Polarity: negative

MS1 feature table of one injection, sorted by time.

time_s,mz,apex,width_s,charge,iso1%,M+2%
633,118.999,7.1e0,8,-,-,-
634,199.808,1.9e1,12,-,-,-
634,103.920,1.3e1,7,-,-,-
634,233.859,5.1e0,6,-,-,-
634,183.016,1.3e1,6,-,-,-
634,146.940,1.1e1,11,-,-,-
635,137.009,3.1e1,15,-,-,-
635,197.809,2.6e1,5,-,-,-
635,134.990,1.1e1,12,-,-,-
635,112.985,7.1e0,3,-,-,-
635,137.012,2.7e1,5,-,-,-
635,675.380,2.2e1,4,-,-,-
636,206.976,1.1e1,6,-,-,-
636,163.861,1.3e1,4,-,-,-
636,178.982,1.1e1,5,-,-,-
636,159.867,8.1e0,3,-,-,-
636,128.930,5.4e0,3,-,-,-
637,117.928,3.2e1,12,-,-,-
637,112.991,5.1e0,4,-,-,-
637,405.275,2.2e1,5,-,-,-
637,136.891,1.2e1,3,-,-,-
637,200.856,6.1e0,4,-,-,-
638,114.940,1.2e1,7,-,-,-
638,125.933,1.6e1,4,-,-,-
638,190.927,6.1e0,5,-,-,-
639,151.876,9.0e0,8,-,-,-
639,127.940,4.1e0,3,-,-,-
639,199.867,9.8e0,5,-,-,-
640,162.984,1.2e1,5,-,-,-
640,162.842,2.6e1,20,-,-,-
641,112.986,5.1e0,4,-,-,-
641,126.937,5.1e0,3,-,-,-
641,368.981,4.1e0,6,-,-,-
642,160.846,2.9e1,27,-,-,-
642,157.873,7.1e0,6,-,-,-
642,118.996,6.1e0,4,-,-,-
642,186.843,3.0e0,3,-,-,-
642,134.896,2.7e1,8,-,-,-
642,155.868,9.1e0,7,-,-,-
643,160.841,1.9e1,6,-,-,-
